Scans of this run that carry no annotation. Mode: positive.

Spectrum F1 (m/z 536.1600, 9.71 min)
147.0644   3
149.0440   50
167.0540   10
184.0722   4
221.0834   9
223.0624   11
225.0410   3
239.0934   5
281.0496   76
299.0603   100
326.9659   4
341.0156   10
344.9751   16
355.0665   2
359.0263   16
377.1784   4
378.1790   7
415.0345   58
433.2352   5
434.2427   12
435.2429   7
490.3074   6
491.3088   3
503.1047   6

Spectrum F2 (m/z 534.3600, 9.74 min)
103.0974   3
149.0686   2
188.0645   2
208.2148   3
218.2414   3
239.1099   3
240.1882   3
359.1251   3
375.1708   16
376.1733   63
377.1763   89
432.2350   40
432.4953   3
433.2381   100
488.2952   6
488.7701   3
489.3013   46
534.3568   11

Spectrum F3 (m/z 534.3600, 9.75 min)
431.2432   2
432.2368   12
433.2287   20
487.3984   4
488.3659   41
489.2956   100
489.9607   5

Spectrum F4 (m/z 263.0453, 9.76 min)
127.0469   7
135.0919   3
149.1693   5
151.0850   3
161.0969   4
163.1786   8
175.1527   3
179.0693   10
197.7857   2
199.1802   2
207.1354   29
217.0595   9
220.9312   9
227.2735   10
235.2281   8
244.1169   6
245.1779   100
246.2169   12

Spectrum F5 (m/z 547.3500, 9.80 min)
276.1830   2
361.3388   4
362.3554   12
404.3738   4
405.4687   3
431.3967   2
442.3900   3
446.1805   3
459.3542   3
473.2134   3
486.7116   3
487.3961   51
488.4217   18
489.3249   8
491.2791   2
501.6902   7
502.4282   82
511.3098   4
512.5189   3
515.4163   3
529.3082   60
530.4135   100
531.4362   5

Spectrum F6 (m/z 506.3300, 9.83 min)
159.0011   3
174.1437   3
200.8761   3
322.1904   3
353.1873   6
375.1728   6
376.1743   32
377.1759   64
411.9301   3
432.2350   28
433.2385   100
461.2183   76
489.3014   58

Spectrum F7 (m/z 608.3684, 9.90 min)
184.0163   25
243.1339   8
262.2618   11
267.3130   13
269.1158   9
277.2921   8
321.2329   7
321.9383   7
325.1984   7
338.1160   9
360.3434   7
401.3057   7
420.3232   9
433.2278   11
467.2597   13
478.4102   20
488.8969   8
494.8794   11
503.2383   19
507.2885   21
510.4020   22
522.0107   7
527.4111   8
528.3519   11
535.4124   12
545.4561   28
548.2081   10
549.3676   23
550.2765   16
552.4048   18
561.1087   7
563.3779   47
572.3871   20
574.3667   8
590.4026   88
591.3785   100

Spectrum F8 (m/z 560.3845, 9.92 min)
267.1206   8
309.2932   7
324.7737   7
342.1707   12
343.1689   6
356.2740   7
377.3704   5
413.3098   7
425.2082   7
430.2050   10
431.3660   11
435.6735   10
439.3901   6
443.3500   8
455.2922   8
462.4202   8
464.3950   7
469.4123   11
472.4652   10
479.3170   11
483.4142   6
486.5071   11
487.2965   100
497.4491   14
500.2648   11
501.1811   11
503.4655   33
504.1971   9
514.8148   8
515.4868   25
516.5289   8
524.4117   8
525.3655   11
542.4466   67
543.3695   66
550.7440   7

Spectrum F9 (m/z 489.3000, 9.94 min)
319.1077   6
320.1109   23
321.1132   22
375.1711   9
376.1733   59
377.1763   100
432.2323   3
433.2384   9

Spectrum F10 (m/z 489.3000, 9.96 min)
376.1710   7
377.1675   12
431.2455   3
432.2838   30
433.2526   100
434.1021   3

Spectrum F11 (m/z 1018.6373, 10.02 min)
345.2676   4
363.1621   10
421.1157   3
485.3666   8
489.3213   4
515.4352   3
531.3000   100
532.3070   53
535.3288   4
572.4578   4
679.8442   6
734.1930   6
736.5797   3
791.9791   5
835.1990   5
849.5934   4
878.7189   18
880.6947   3
881.3180   8
889.4406   5
897.6606   16
899.1665   4
917.7872   4
931.6360   18
934.3218   8
940.3320   4
945.4248   11
961.2178   10
973.5474   3
974.3821   8
975.1742   10
985.8800   9
991.6471   4
999.2799   3
1001.0774   33
1004.7086   3

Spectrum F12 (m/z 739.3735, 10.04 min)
174.9946   14
215.8679   19
253.1664   8
327.2559   10
349.2761   12
379.3408   20
383.1730   10
398.4251   13
451.4312   12
455.2872   12
483.0928   16
516.5771   18
545.4856   100
547.3829   13
553.3796   14
557.3748   8
567.1001   10
601.2770   10
606.2217   12
607.3749   17
609.2725   9
618.4049   9
641.6109   15
643.8696   42
651.1237   11
658.7585   21
659.3778   9
665.4635   9
678.9360   34
681.5588   12
683.4089   17
697.1578   8
703.4225   12
709.3636   8
721.4244   82
722.3761   36

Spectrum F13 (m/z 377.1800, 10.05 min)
263.0453   4
264.0484   13
265.0506   15
319.1076   4
320.1109   33
321.1134   85
377.1764   100

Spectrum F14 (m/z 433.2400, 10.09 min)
98.9837   100
208.9512   9
210.9491   10
244.9960   2
264.0483   4
319.1083   2
320.1111   11
321.0262   2
321.1138   17
376.1735   7
377.1763   24

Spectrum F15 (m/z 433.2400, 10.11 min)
268.9281   2
275.1658   3
279.2369   2
289.2024   3
318.9967   2
320.2121   2
320.9557   20
323.0054   12
333.7068   4
375.3110   3
376.1962   36
377.2254   100
378.3007   3
388.3067   2
397.3835   3
415.3051   9
416.3526   3

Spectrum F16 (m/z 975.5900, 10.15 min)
263.0777   5
311.0379   2
318.9454   5
320.1843   10
374.2755   4
375.1797   35
376.1888   44
377.1795   31
431.2465   39
432.1746   62
433.2398   22
434.2266   6
459.2219   3
487.3529   85
488.3092   100
489.3710   53
517.4202   4
560.6614   3
614.0817   2
635.3144   3
687.3895   2
803.6331   3
889.4766   4
900.5809   5
905.0752   3
906.5774   4
914.2196   4
917.8353   3
931.7521   5
947.6588   2
957.1377   9
966.3390   5

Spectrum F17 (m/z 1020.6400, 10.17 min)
263.2248   19
383.1581   18
487.3197   54
531.3504   49
534.3585   28
554.7954   72
647.6089   28
667.7993   41
670.5162   66
694.9647   22
718.6597   35
769.7113   33
830.6603   39
846.6461   42
863.8407   35
864.5637   59
875.5085   21
880.6948   39
881.3027   11
889.6626   28
891.0835   24
898.2991   23
900.6947   20
918.9141   55
933.4910   41
936.3575   87
937.1465   19
949.2642   67
961.0271   30
979.1060   28
984.3998   54
993.0405   63
994.1439   18
1000.8707   40
1002.6343   100
1003.3167   28

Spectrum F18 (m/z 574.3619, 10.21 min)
221.1783   6
237.1998   5
245.1536   5
264.3074   12
285.3489   6
336.3596   9
338.3012   8
343.2203   4
387.3010   8
401.4167   5
403.2984   6
416.2586   5
445.2367   6
454.9155   11
459.2815   5
476.3134   11
481.5361   4
487.3410   23
488.4066   100
489.7010   9
490.4313   10
491.1488   6
493.0492   6
494.5220   8
501.6830   12
512.4336   16
516.2989   12
517.4250   30
529.4857   13
530.4549   83
533.3733   7
540.3731   8
545.3762   5
557.3765   66
558.3769   44
566.5394   4

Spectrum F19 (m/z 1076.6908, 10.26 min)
337.0555   17
361.2276   6
409.1018   6
462.4615   17
567.2859   13
589.4911   16
591.2328   20
608.7351   9
691.1543   10
700.3502   9
720.3156   13
775.4188   24
791.2604   15
815.5593   6
825.3180   19
867.6680   10
879.7772   14
886.9812   29
924.3163   9
955.4661   27
989.5037   23
991.1582   5
991.8981   20
1002.5221   12
1018.6550   43
1023.0598   23
1028.5172   39
1030.3650   18
1031.7292   100
1040.3662   27
1047.4607   13
1053.7083   10
1059.4359   16
1060.8579   14

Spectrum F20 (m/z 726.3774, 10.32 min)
240.0747   13
365.3145   13
409.2233   15
435.2152   14
481.2251   11
488.5609   12
507.4582   12
510.4597   18
527.9125   13
535.3057   13
541.4011   21
564.0114   13
566.3796   14
585.4866   25
587.5275   20
596.5179   17
601.4694   13
605.3173   12
628.5584   39
645.5820   21
649.9408   12
663.4740   17
664.3246   57
666.4910   44
667.7169   38
668.5950   26
669.4771   23
672.3091   17
678.2531   13
681.5522   19
683.2642   13
688.3954   44
690.2013   20
691.4308   16
708.7051   100
709.5203   20

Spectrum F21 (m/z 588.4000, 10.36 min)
267.0153   15
304.1256   12
349.3214   7
383.4176   9
411.1670   16
417.4192   10
432.3779   9
442.2460   8
447.4642   8
470.2410   10
487.5499   41
488.4723   84
489.4265   44
490.4406   9
500.7650   11
507.6016   24
509.4328   14
513.8489   13
522.2061   12
524.4828   17
525.5040   8
527.2901   28
529.4623   43
530.5153   30
531.4407   43
532.2934   9
543.3286   97
544.2152   12
545.3455   10
547.6772   13
553.3411   46
565.9340   17
570.3845   100
571.4329   79
573.1620   8
580.0922   10

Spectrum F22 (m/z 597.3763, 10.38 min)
239.2331   22
293.3524   20
355.0735   25
356.1553   20
371.1258   32
407.3092   16
409.3423   15
415.1380   21
436.4484   16
439.5059   15
450.3450   21
467.0428   21
477.1981   31
481.2281   23
484.2402   15
487.5138   26
498.2923   48
499.4116   54
505.3423   25
508.2560   20
521.4399   20
533.0952   16
534.5001   92
537.4399   32
538.2608   29
540.3124   23
541.1948   34
551.2913   19
552.3538   100
553.5183   43
555.2947   23
561.3214   46
564.3186   28
565.2682   30
579.4872   79
580.3495   98

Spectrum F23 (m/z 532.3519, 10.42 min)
319.1077   5
375.1701   100
431.2323   80
487.2945   27
532.3520   5

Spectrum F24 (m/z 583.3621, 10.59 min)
195.0852   8
258.0798   7
277.2125   11
323.2291   7
397.3547   7
398.3800   11
399.2562   7
405.9639   11
418.3099   10
427.2970   10
441.8516   7
442.7822   11
451.2221   13
453.2834   7
462.0502   7
476.5014   9
481.1929   29
482.3307   52
495.2528   18
502.4071   16
512.2984   8
518.3495   8
520.3215   38
521.5585   7
522.8320   7
525.2650   42
526.0031   7
527.2614   41
528.3667   18
538.4842   36
547.2859   19
548.5865   11
551.3459   12
565.3438   100
566.3286   33
571.8150   12

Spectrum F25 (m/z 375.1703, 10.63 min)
263.0452   50
319.1078   100
375.1702   52

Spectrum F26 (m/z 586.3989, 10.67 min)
201.2199   6
221.0422   3
245.2151   3
265.1104   3
289.3123   2
377.4261   3
404.4347   3
407.2970   2
418.0249   2
431.3950   3
435.4340   19
465.2531   2
472.7878   3
482.2497   3
487.3430   24
488.5095   2
491.1297   4
493.4391   3
502.2387   2
505.3783   7
523.4379   10
526.5199   5
527.2839   4
528.5497   7
541.3524   5
543.1682   2
545.3269   4
550.4578   3
551.3384   3
568.4216   30
569.5291   100
570.3704   4

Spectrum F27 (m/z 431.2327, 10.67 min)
98.9837   100
149.0440   3
208.9517   22
210.9487   11
263.0445   5
311.2945   3
319.1077   28
343.0121   6
361.0229   7
375.1700   47

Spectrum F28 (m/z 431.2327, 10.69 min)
208.8907   2
237.0213   2
318.8629   14
320.8561   22
343.0042   9
375.1464   100
413.2464   4

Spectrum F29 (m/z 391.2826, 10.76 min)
113.0388   33
148.9642   90
166.9943   19
260.9886   25
279.0974   100
373.3338   8

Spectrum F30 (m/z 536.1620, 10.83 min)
147.0646   5
149.0439   56
167.0543   11
221.0828   11
223.0621   10
225.0410   4
239.0934   5
281.0494   75
299.0599   100
326.9633   6
341.0156   11
344.9742   23
355.0680   2
359.0262   16
415.0342   44
503.1023   2

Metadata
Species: Mus musculus
Mass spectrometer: LTQ Orbitrap Velos
Material: lung
Method: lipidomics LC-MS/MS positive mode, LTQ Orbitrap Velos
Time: 1 days
Project: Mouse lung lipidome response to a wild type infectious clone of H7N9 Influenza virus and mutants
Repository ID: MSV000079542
